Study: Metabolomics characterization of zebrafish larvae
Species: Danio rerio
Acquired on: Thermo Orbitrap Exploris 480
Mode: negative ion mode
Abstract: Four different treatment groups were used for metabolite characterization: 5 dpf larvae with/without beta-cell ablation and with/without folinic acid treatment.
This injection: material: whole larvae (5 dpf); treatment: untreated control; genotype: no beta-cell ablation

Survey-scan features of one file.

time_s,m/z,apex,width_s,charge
133,135.895,1.4e5,24,-
133,299.242,1.2e5,9,-
133,309.207,1.2e5,9,-
133,309.041,1.2e5,4,-
133,240.871,1.1e5,18,-
133,246.008,1.0e5,3,-
133,519.203,9.3e4,5,-
133,235.170,9.0e4,13,-
133,621.400,8.6e4,11,-
133,242.221,8.6e4,7,-
133,484.237,7.1e4,8,-
133,356.117,6.9e4,9,-
133,288.055,6.4e4,3,-
133,237.871,5.9e4,12,-
134,154.471,1.1e5,6,-
134,285.126,8.5e4,7,-
135,267.091,5.6e5,5,-
135,434.266,3.6e5,7,1
135,295.155,2.8e5,8,-
135,215.165,2.2e5,5,-
135,440.211,1.8e5,8,-
135,350.161,1.7e5,7,-
135,321.063,1.5e5,5,-
135,630.485,1.4e5,7,-
135,359.165,1.3e5,5,-
135,392.211,1.3e5,11,-
135,153.975,1.1e5,6,-
135,247.134,1.1e5,7,-
135,257.155,9.8e4,3,-
135,253.181,9.2e4,10,-
135,432.268,9.0e4,7,-
135,599.287,8.3e4,4,-
135,366.156,7.8e4,6,-
135,215.554,7.4e4,4,-
135,613.303,6.6e4,3,-
135,304.122,6.5e4,5,-
135,372.067,6.4e4,4,-
135,394.226,6.2e4,7,-
135,261.150,6.0e4,5,-
135,631.225,5.7e4,6,-
135,545.279,3.4e5,5,1
135,216.562,3.2e5,7,2
135,197.097,3.2e5,6,-
135,236.097,2.7e5,7,-
135,164.074,2.5e5,8,-
135,221.082,2.4e5,4,-
135,255.103,2.0e5,7,-
135,256.065,1.9e5,5,-
135,366.192,1.8e5,7,-
135,339.181,1.3e5,9,-
135,100.934,1.2e5,12,-
135,369.192,1.0e5,6,-
135,299.186,8.5e4,15,-
135,144.923,8.2e4,11,-
135,132.824,7.4e4,5,-
135,226.177,6.4e4,10,-
135,263.129,6.1e4,7,-
136,291.160,4.9e5,7,-
136,323.187,4.1e5,7,1
136,315.197,3.8e5,7,1
136,158.061,3.7e5,7,-
136,211.134,3.5e5,7,1
136,279.160,3.4e5,9,-
136,233.155,3.3e5,8,-
136,290.050,3.3e5,6,-
136,307.192,1.9e5,7,-
136,307.155,1.6e5,12,-
136,132.827,1.5e5,5,-
136,225.025,1.5e5,5,-
136,371.066,1.3e5,7,-
136,210.150,1.0e5,4,-
136,209.097,1.0e5,5,-
136,447.064,9.8e4,9,-
136,201.150,9.2e4,12,-
136,213.092,8.4e4,5,-
136,91.022,7.7e4,7,-
136,237.150,7.4e4,9,-
136,157.087,5.1e4,10,-
137,240.059,4.1e5,6,-
137,241.057,3.4e5,6,-
137,616.276,1.9e5,5,-
137,668.401,1.1e5,5,-
138,136.892,5.0e5,5,-
138,110.976,4.2e5,5,-
138,356.171,4.1e5,7,-
138,115.004,3.4e5,5,-
138,293.049,2.5e5,5,-
138,129.019,2.0e5,5,-
138,301.238,1.9e5,10,-
138,177.092,1.5e5,6,-
138,282.066,1.1e5,7,-
138,112.988,1.1e5,7,-
138,285.171,1.1e5,10,-
138,132.900,9.7e4,7,-
138,179.071,9.3e4,5,-
138,91.004,7.9e4,14,-
138,312.190,5.5e4,5,-
138,183.103,3.6e5,5,-
138,138.020,2.3e5,4,-
138,324.254,1.6e5,18,-
138,241.108,1.3e5,7,-
138,166.040,1.1e5,5,-
138,302.088,1.1e5,3,-
138,372.166,9.8e4,5,-
138,315.058,9.1e4,5,-
138,149.010,8.4e4,8,-
138,323.173,8.2e4,16,-
138,528.070,8.1e4,4,-
138,174.982,7.1e4,44,-
138,152.035,7.0e4,5,-
138,155.874,6.7e4,11,-
138,480.244,5.9e4,5,-
139,211.098,5.0e5,9,1
139,227.165,3.8e5,10,1
139,403.234,3.2e5,9,1
139,234.081,3.2e5,7,-
139,388.180,3.2e5,7,1
139,269.176,2.8e5,13,1
139,297.171,2.1e5,17,-
139,193.087,2.0e5,6,-
139,191.108,2.0e5,20,-
139,224.027,2.0e5,5,-
139,151.113,1.8e5,4,-
139,220.088,1.8e5,5,-
139,257.212,1.2e5,7,-
139,206.155,1.2e5,3,-
139,162.914,1.2e5,5,-
139,209.118,1.1e5,3,-
139,97.611,1.1e5,4,-
139,359.171,1.0e5,5,-
139,248.166,1.0e5,5,-
139,454.052,1.0e5,5,-
139,327.181,9.8e4,17,-
139,266.070,9.1e4,5,-
139,466.229,8.7e4,4,-
139,315.012,8.1e4,5,-
139,167.108,7.3e4,9,-
139,324.181,7.2e4,5,-
139,161.036,7.0e4,5,-
139,623.416,6.8e4,5,-
139,352.177,6.5e4,5,-
139,146.035,5.9e4,8,-
139,179.108,5.2e4,4,-
139,235.098,5.1e4,5,-
140,241.145,5.2e5,9,-
140,428.184,3.5e5,7,-
140,169.087,3.1e5,7,-
140,253.087,3.0e5,5,-
140,755.607,2.9e5,12,-
140,373.045,2.8e5,7,1
140,313.239,2.8e5,12,-
140,448.174,2.6e5,4,-
140,146.966,2.5e5,9,-
140,199.134,2.4e5,13,-
140,332.038,2.2e5,6,-
140,316.122,2.1e5,3,-
140,317.212,1.8e5,8,-
140,431.184,1.7e5,3,-
140,347.997,1.7e5,4,-
140,173.495,1.6e5,5,-
140,195.103,1.5e5,5,-
140,554.203,1.5e5,3,-
140,221.118,1.4e5,3,-
140,719.466,1.3e5,12,-
140,299.223,1.2e5,6,-
140,155.071,1.2e5,12,-
140,415.233,1.1e5,5,-
140,754.604,1.0e5,9,-
140,196.134,1.0e5,4,-
140,483.273,9.8e4,3,-
140,153.128,9.8e4,4,-
140,97.723,9.8e4,4,-
140,197.061,9.5e4,3,-
140,251.072,9.4e4,4,-
140,315.254,9.2e4,7,-
140,280.122,9.0e4,7,-
140,349.275,8.2e4,15,-
140,390.196,7.2e4,7,-
140,243.087,6.7e4,8,-
140,643.089,6.5e4,11,-
140,205.160,6.4e4,9,-
140,226.145,6.1e4,5,-
140,199.098,5.2e4,11,-
140,243.197,2.1e5,6,-
140,188.952,1.3e5,8,-
140,149.024,1.2e5,5,-
140,371.244,1.0e5,5,-
141,215.347,1.7e5,7,-
141,190.949,9.7e4,7,-
142,182.046,1.0e5,6,-
142,357.280,5.8e4,9,-
142,533.182,5.5e4,3,-
142,247.544,5.1e4,3,-
143,220.065,4.7e5,7,1
143,852.482,3.7e5,7,1
143,328.043,3.6e5,5,-
143,300.055,3.5e5,4,-
143,492.211,3.1e5,7,-
143,216.031,2.6e5,5,-
143,192.067,2.3e5,5,-
